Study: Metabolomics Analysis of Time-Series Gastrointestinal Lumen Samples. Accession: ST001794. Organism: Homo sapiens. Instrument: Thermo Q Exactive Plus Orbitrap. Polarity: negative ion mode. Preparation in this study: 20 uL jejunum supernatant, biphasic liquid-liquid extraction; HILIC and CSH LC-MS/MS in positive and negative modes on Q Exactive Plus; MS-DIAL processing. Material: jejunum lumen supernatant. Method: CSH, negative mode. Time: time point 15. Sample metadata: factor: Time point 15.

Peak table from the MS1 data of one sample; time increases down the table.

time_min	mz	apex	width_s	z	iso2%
7.38	211.2260	2.3e5	2	-	-
7.39	705.5819	1.3e5	11	-	-
7.40	129.0906	1.0e5	6	-	-
7.41	137.0260	1.6e5	2	-	-
7.41	507.3731	1.3e5	3	-	-
7.41	227.2007	9.5e4	8	-	-
7.41	672.5688	1.5e5	6	1	-
7.41	486.8989	1.2e5	8	-	-
7.42	212.0217	4.8e5	3	-	-
7.42	870.5601	4.7e5	5	-	-
7.42	448.9953	1.1e5	7	-	-
7.43	199.1692	1.5e5	2	-	-
7.43	483.3266	2.0e5	3	-	-
7.43	642.5582	1.8e5	2	1	-
7.43	212.0994	1.4e5	2	-	-
7.44	869.5572	7.7e5	5	-	-
7.44	393.2941	2.3e5	3	-	-
7.44	871.5627	2.1e5	4	-	-
7.44	439.2823	1.8e5	8	-	-
7.44	706.5872	1.3e5	1	-	-
7.44	414.8859	1.2e5	3	-	-
7.44	383.1736	1.0e5	5	-	-
7.45	451.4506	4.0e5	4	1	-
7.45	492.3607	1.6e5	15	-	-
7.45	426.9320	1.6e5	3	-	-
7.45	447.2168	1.4e5	3	-	-
7.46	577.4133	2.0e5	5	-	-
7.46	135.0343	1.9e5	3	-	-
7.46	841.6556	1.6e5	3	-	-
7.47	705.5509	1.2e5	7	-	-
7.47	413.0017	9.9e4	4	-	-
7.47	817.6103	1.9e5	5	1	-
7.47	619.4597	1.6e5	7	-	-
7.47	764.6067	1.6e5	4	-	-
7.48	292.8905	2.0e5	7	-	-
7.48	212.1028	1.7e5	2	-	-
7.48	394.2616	1.4e5	4	-	-
7.48	434.3368	1.2e5	2	-	-
7.49	115.9192	1.4e5	2	-	-
7.49	215.0810	9.5e4	5	-	-
7.50	135.0342	2.1e5	4	-	-
7.51	826.6762	9.3e5	4	1	13
7.51	886.6971	8.7e5	4	1	19
7.51	507.3743	1.9e5	2	-	-
7.51	968.6996	1.7e5	4	-	-
7.51	213.0195	1.5e5	14	-	-
7.51	137.0258	1.5e5	3	-	-
7.52	256.0819	1.0e5	7	-	-
7.53	865.6544	1.8e5	4	-	-
7.53	148.1116	1.8e5	3	-	-
7.53	872.6811	1.8e5	4	1	-
7.53	141.0453	1.2e5	7	-	-
7.53	795.5924	1.1e5	4	-	-
7.54	233.9231	1.4e5	4	-	-
7.54	370.8675	1.3e5	2	-	-
7.55	137.0259	1.5e5	3	-	-
7.55	412.9166	1.2e5	2	-	-
7.56	482.3317	1.3e5	5	-	-
7.57	655.5504	4.8e5	4	1	-
7.57	631.5057	2.3e5	5	-	-
7.58	300.9112	1.1e5	3	-	-
7.58	146.0232	1.0e5	3	-	-
7.59	135.0343	3.0e5	6	-	-
7.60	398.9861	1.0e5	8	-	-
7.61	440.9964	1.4e5	2	-	-
7.62	869.5574	1.7e5	5	1	-
7.62	194.9874	1.1e5	10	-	-
7.63	681.5664	2.7e5	4	1	-
7.63	440.9480	1.0e5	11	-	-
7.64	215.0814	1.2e5	4	-	-
7.65	310.9013	1.5e5	5	-	-
7.65	383.1737	1.0e5	5	-	-
7.65	657.5222	1.4e5	4	-	-
7.66	214.0802	9.0e5	6	1	-
7.67	212.9267	2.7e5	8	-	-
7.67	211.2260	2.5e5	6	-	-
7.67	156.9420	1.4e5	6	-	-
7.67	292.9449	1.2e5	3	-	-
7.68	213.1326	1.7e5	5	-	-
7.68	448.9955	1.1e5	7	-	-
7.68	188.9703	9.9e4	9	-	-
7.68	396.9296	1.7e5	9	-	-
7.69	135.0343	2.7e5	13	-	-
7.70	143.1062	3.4e5	63	-	-
7.70	212.0970	2.1e5	15	-	-
7.70	212.0482	1.8e5	6	-	-
7.70	212.1028	1.6e5	3	-	-
7.70	706.6343	1.3e5	4	-	-
7.71	682.5900	2.7e5	5	-	-
7.71	683.5936	2.5e5	4	1	-
7.71	213.0219	1.5e5	10	-	-
7.71	447.2171	1.1e5	4	-	-
7.72	218.9625	1.1e5	21	-	-
7.73	212.0138	9.2e5	2	-	-
7.73	656.5742	6.8e5	4	-	-
7.73	680.6180	3.3e5	4	-	-
7.73	658.5724	2.4e5	4	-	-
7.73	709.6057	1.5e5	4	-	-
7.73	246.9802	1.0e5	4	-	-
7.73	297.1521	1.0e5	7	-	-
7.73	686.5843	1.3e5	3	-	-
7.75	657.5773	3.1e5	4	-	-
7.75	718.6103	1.6e5	4	1	-
7.75	681.6219	1.4e5	4	-	-
7.75	666.6031	1.2e5	3	-	-
7.75	213.0155	1.1e5	11	-	-
7.75	707.5972	8.2e5	8	-	-
7.75	659.5751	1.3e5	2	-	-
7.76	155.9454	1.6e5	2	-	-
7.77	248.9963	9.4e4	5	-	-
7.78	708.6005	4.8e5	7	-	-
7.79	549.5599	1.5e5	3	-	-
7.79	577.4130	2.4e5	7	-	-
7.80	118.0282	1.8e5	4	-	-
7.80	115.9192	1.7e5	2	-	-
7.80	212.1340	7.5e5	4	-	-
7.80	370.2425	1.6e5	2	-	-
7.81	171.1377	1.6e5	4	-	-
7.83	262.9263	1.1e5	6	-	-
7.85	212.0550	4.0e5	65	-	-
7.85	212.0993	2.3e5	5	-	-
7.85	215.0816	1.3e5	1	-	-
7.85	213.0198	1.7e5	6	-	-
7.86	394.2620	1.3e5	4	-	-
7.86	819.6376	1.2e5	6	-	-
7.86	370.8675	1.2e5	5	-	-
7.88	137.0260	1.9e5	5	-	-
7.88	705.5512	1.4e5	8	-	-
7.88	212.9264	3.2e5	2	-	-
7.88	211.2261	3.1e5	2	-	-
7.89	412.9167	1.2e5	7	-	-
7.89	508.3479	9.9e4	6	-	-
7.90	872.7183	1.4e5	3	1	-
7.90	146.9644	1.0e5	4	-	-
7.90	220.0188	1.4e5	3	-	-
7.91	297.1524	9.7e4	2	-	-
7.92	404.9507	1.1e5	6	-	-
7.92	119.0235	1.0e5	2	-	-
7.93	140.9857	1.5e5	3	-	-
7.93	213.0218	1.4e5	6	-	-
7.93	129.0541	1.0e5	2	-	-
7.95	215.0812	1.2e5	3	-	-
7.95	658.5898	1.1e5	3	-	-
7.96	137.0260	1.8e5	10	-	-
7.96	344.1345	1.7e5	4	-	-
7.96	447.2172	1.0e5	4	-	-
7.97	233.9230	1.5e5	3	-	-
7.97	176.9824	1.3e5	2	-	-
7.97	434.3376	1.5e5	2	-	-
7.98	439.2820	1.8e5	2	-	-
7.98	382.9141	1.7e5	7	-	-
7.98	232.9782	1.6e5	3	-	-
7.98	135.0343	2.7e5	13	-	-
7.98	213.1329	1.5e5	9	-	-
7.99	336.9088	1.5e5	2	-	-
7.99	300.9113	1.3e5	3	-	-
8.00	212.0517	2.9e5	4	-	-
8.01	212.1271	9.4e5	7	-	-
8.01	140.9843	1.7e5	3	-	-
8.01	702.6159	1.4e5	3	-	-
8.02	344.9292	2.0e5	3	-	-
8.02	507.3714	2.0e5	3	-	-
8.02	700.6004	1.9e5	5	-	-
8.02	334.1057	1.3e5	8	-	-
8.02	469.0278	1.1e5	2	-	-
8.03	287.9935	1.5e5	3	-	-
8.03	156.9796	1.2e5	4	-	-
8.03	256.0820	1.1e5	16	-	-
8.03	282.2510	2.2e5	4	-	-
8.03	116.9270	1.4e5	4	-	-
8.04	670.5899	5.7e5	5	-	-
8.04	115.9191	1.3e5	4	-	-
8.04	695.6372	1.2e5	4	-	-
8.05	138.0181	1.0e5	4	-	-
8.06	671.5931	2.7e5	5	-	-
8.06	694.6341	2.2e5	4	-	-
8.06	672.5878	1.9e5	4	-	-
8.06	697.6089	1.1e5	3	-	-
8.07	680.6180	1.1e5	4	-	-
8.07	508.3480	1.1e5	11	-	-
8.08	116.9709	2.4e5	21	-	-
8.08	447.2168	1.3e5	3	-	-
8.09	212.1266	6.4e5	2	-	-
8.09	121.0279	1.2e5	3	-	-
8.09	194.9874	1.1e5	6	-	-
8.09	403.3054	1.0e5	3	-	-
8.09	198.0581	2.8e5	7	-	-
8.10	914.7286	1.3e5	4	-	-
8.12	213.1354	1.4e5	7	-	-
8.12	212.0517	2.3e5	12	-	-
8.12	854.7068	1.3e5	3	-	-
8.13	137.0258	1.6e5	2	-	-
8.13	227.2006	1.2e5	4	-	-
8.14	890.6839	1.5e5	4	-	-
8.14	297.1522	1.0e5	9	-	-
8.15	139.0054	3.9e5	4	-	-
8.15	297.9966	1.4e5	4	-	-
8.16	135.0343	2.6e5	6	-	-
8.16	352.9768	1.0e5	11	-	-
8.17	508.9350	1.0e5	3	-	-
8.17	217.0379	9.5e4	4	-	-
8.18	269.0876	1.2e5	3	-	-
8.19	137.0259	2.1e5	6	-	-
8.20	483.3263	1.6e5	3	-	-
8.20	316.9834	1.1e5	3	-	-
8.20	684.5849	7.5e5	5	-	-
8.20	659.5373	6.5e5	5	-	-
8.20	661.5355	2.7e5	5	-	-
8.20	479.4818	1.5e5	5	-	-
8.20	279.2320	1.3e5	3	-	-
8.22	669.5662	3.1e5	5	1	-
8.22	463.0111	1.2e5	4	-	-
8.23	139.0055	4.0e5	6	-	-
8.23	660.5405	3.4e5	5	-	-
8.23	118.0282	2.1e5	7	-	-
8.23	440.9966	2.1e5	8	-	-
8.23	685.5879	2.0e5	4	-	-
8.23	232.9782	1.9e5	5	-	-
8.23	370.2430	1.4e5	2	-	-
8.24	213.1326	1.6e5	9	-	-
8.24	763.6024	1.4e5	4	-	-
8.25	212.0483	2.1e5	3	-	-
8.25	137.0260	2.0e5	2	-	-
8.25	136.9896	1.1e5	13	-	-
8.25	819.6377	1.1e5	7	-	-
8.26	311.1677	2.4e5	5	-	-
8.26	383.1735	1.2e5	3	-	-
8.28	171.1377	1.5e5	6	-	-
8.29	215.0815	1.1e5	4	-	-
8.29	212.0212	6.3e5	3	-	-
8.31	141.0452	1.7e5	4	-	-
8.31	279.2319	1.3e5	3	-	-
8.31	262.9262	1.1e5	11	-	-
8.31	288.9079	1.1e5	16	-	-
8.32	135.0341	2.6e5	5	-	-
8.32	141.0089	1.7e5	4	-	-
8.32	212.1029	1.5e5	4	-	-
8.32	156.9795	1.3e5	2	-	-
8.32	470.2665	1.2e5	7	-	-
8.33	140.9849	2.1e5	7	-	-
8.33	322.9474	1.3e5	3	-	-
8.34	684.6053	5.1e5	5	-	-
8.34	137.0260	2.2e5	5	-	-
8.34	396.9295	2.2e5	26	-	-
8.34	212.1221	1.4e5	3	-	-
8.34	463.0105	1.2e5	4	-	-
8.34	705.5508	1.1e5	6	-	-
8.34	212.0427	9.3e4	4	-	-
8.35	686.6046	1.5e5	3	-	-
8.36	708.6499	2.4e5	3	1	-
8.37	685.6093	2.4e5	5	-	-
8.39	394.2866	1.1e5	5	-	-
8.39	711.6247	1.1e5	3	-	-
8.40	212.9266	2.7e5	14	-	-
8.40	211.2263	2.3e5	7	-	-
8.40	212.0994	1.5e5	4	-	-
8.40	404.8960	1.4e5	3	-	-
8.41	212.0516	2.1e5	6	-	-
8.42	426.9322	1.9e5	7	-	-
8.42	233.9231	1.7e5	5	-	-
8.42	310.9011	1.6e5	3	-	-
8.42	352.9767	1.0e5	14	-	-
8.42	137.0260	2.2e5	9	-	-
8.42	140.9842	2.2e5	2	-	-
8.42	218.9625	1.1e5	2	-	-
8.43	135.0343	2.7e5	7	-	-
8.44	217.0380	1.4e5	8	-	-
8.44	418.9662	1.2e5	6	-	-
8.45	297.9967	1.4e5	7	-	-
8.46	214.0801	8.8e5	4	1	-
8.46	213.1359	1.5e5	7	-	-
8.47	121.0279	1.3e5	2	-	-
8.47	334.1057	1.2e5	6	-	-
8.48	875.6515	3.0e5	4	1	-
8.48	445.3527	1.1e5	12	-	-
8.49	212.0483	2.3e5	5	-	-
8.49	325.1833	1.9e5	18	-	-
8.49	899.6963	3.7e5	5	1	-
8.49	212.0515	2.3e5	2	-	-
8.49	305.0586	2.0e5	4	-	-
8.49	212.1008	1.5e5	3	-	-
8.49	820.6404	1.2e5	3	-	-
8.50	877.6535	1.5e5	3	-	-
8.50	292.9451	1.2e5	2	-	-
8.51	344.9782	1.5e5	3	-	-
8.51	486.8985	1.4e5	2	-	-
8.51	418.9116	1.4e5	6	-	-
8.52	374.8934	1.4e5	7	-	-
8.53	135.0343	2.3e5	5	-	-
8.54	212.1343	5.9e5	5	1	-
8.54	777.5908	1.1e5	10	-	-
8.54	263.0118	1.1e5	14	-	-
8.55	140.9858	1.4e5	4	-	-
8.56	143.0698	1.1e5	10	-	-
8.56	248.9962	1.0e5	6	-	-
8.57	394.2617	1.1e5	4	-	-
8.58	379.2677	1.3e5	4	-	-
8.59	126.0909	1.5e5	3	-	-
8.59	220.0191	1.3e5	5	-	-
8.59	288.9079	1.2e5	9	-	-
8.59	212.0516	2.5e5	6	-	-
8.59	137.0259	1.9e5	3	-	-
8.59	383.1738	1.0e5	12	-	-
8.61	135.0343	2.2e5	4	-	-
8.61	141.0088	1.8e5	6	-	-
8.61	119.0235	1.1e5	6	-	-
8.62	176.9823	1.6e5	2	-	-
8.63	212.0994	1.7e5	8	-	-
8.63	482.3315	1.5e5	2	-	-
8.63	262.9264	1.3e5	3	-	-
8.63	705.5510	1.1e5	4	-	-
8.64	140.9843	2.2e5	7	-	-
8.64	819.6379	1.6e5	3	-	-
8.65	420.3219	1.3e5	9	-	-
8.66	220.9947	1.7e5	4	-	-
8.66	373.0456	1.1e5	4	-	-
8.66	322.8930	1.1e5	3	-	-
8.66	508.3477	1.1e5	6	-	-
8.67	137.0259	1.8e5	3	-	-
8.69	404.9504	1.2e5	7	-	-
8.70	139.0055	4.5e5	11	-	-
8.70	784.5877	1.1e5	3	-	-
8.70	619.4600	3.1e5	13	-	-
8.70	336.9089	1.6e5	3	-	-
8.70	213.1352	1.5e5	10	-	-
8.71	212.9265	2.6e5	5	-	-
8.71	747.6072	2.0e5	4	-	-
8.71	591.6074	1.6e5	3	-	-
8.71	224.0221	1.2e5	5	-	-
8.73	807.6282	1.2e5	3	-	-
8.73	137.0260	2.2e5	6	-	-
8.73	288.0299	2.1e5	4	-	-
8.73	404.8958	1.7e5	3	-	-
8.74	212.0484	1.9e5	5	-	-
8.74	620.4627	1.5e5	3	-	-
8.74	332.9943	1.2e5	10	-	-
8.74	783.5841	1.2e5	4	-	-
8.76	212.0137	9.4e5	3	-	-
8.76	264.0154	1.1e5	3	-	-
8.76	212.0959	2.7e5	28	-	-
8.78	141.0472	1.6e5	5	-	-
8.78	148.1117	1.5e5	4	-	-
8.79	394.2869	1.3e5	6	-	-
8.79	811.6510	1.3e5	5	-	-
8.80	787.5998	2.5e5	5	-	-
8.81	137.0259	2.1e5	2	-	-
8.81	796.6323	1.5e5	3	-	-
8.81	212.1094	1.3e5	4	-	-
8.81	427.0172	1.0e5	22	-	-
8.81	507.3722	1.9e5	4	-	-
8.81	316.9835	1.4e5	4	-	-
8.81	212.0450	1.3e5	8	-	-
8.81	262.9757	1.2e5	2	-	-
8.82	809.6443	8.1e5	5	1	-
8.82	785.5995	5.4e5	4	1	-
8.82	749.6224	3.7e5	5	1	-
8.82	316.1032	1.7e5	5	-	-
8.83	795.6290	2.2e5	3	-	-
8.83	788.6012	1.3e5	3	-	-
8.83	322.8931	1.2e5	7	-	-
8.84	135.0344	2.8e5	19	-	-
8.84	213.1327	1.5e5	9	-	-
8.87	116.9709	2.5e5	28	-	-
8.87	434.9799	1.3e5	8	-	-
8.88	213.0202	1.8e5	17	-	-
8.89	334.1057	1.3e5	6	-	-
8.90	306.0258	1.3e5	3	-	-
8.90	270.9742	1.2e5	3	-	-
8.90	220.0190	1.2e5	4	-	-
8.90	447.2169	1.2e5	5	-	-
8.91	128.0031	1.4e5	6	-	-
8.92	212.0483	1.9e5	3	-	-
8.93	199.1693	1.3e5	4	-	-
8.93	215.0806	1.0e5	10	-	-
8.95	211.2263	2.8e5	10	-	-
8.95	146.0233	1.1e5	6	-	-
8.95	215.0808	1.0e5	8	-	-
8.95	116.9709	2.8e5	10	-	-
8.95	213.1338	1.6e5	16	-	-
8.95	420.3218	1.1e5	4	-	-
8.96	212.0993	2.4e5	6	-	-
8.96	121.0279	1.5e5	4	-	-
8.97	212.0518	2.4e5	17	-	-
8.97	306.0257	1.7e5	3	-	-
8.97	279.2320	1.3e5	6	-	-
8.98	212.1343	6.5e5	4	-	-
8.98	284.2668	1.6e5	7	-	-
8.98	213.0192	1.6e5	5	-	-
9.00	227.2007	1.2e5	12	-	-
9.00	140.9838	2.0e5	6	-	-
9.00	413.0021	1.4e5	4	-	-
9.00	212.0450	1.0e5	2	-	-
9.02	282.2511	1.8e5	4	-	-
9.03	374.8936	1.5e5	2	-	-
9.03	141.0228	1.7e5	2	-	-
9.04	141.0089	1.8e5	8	-	-
9.04	288.9079	1.2e5	5	-	-
9.05	213.1363	1.6e5	3	-	-
9.05	398.9859	1.5e5	3	-	-
9.05	141.0457	2.2e5	16	-	-
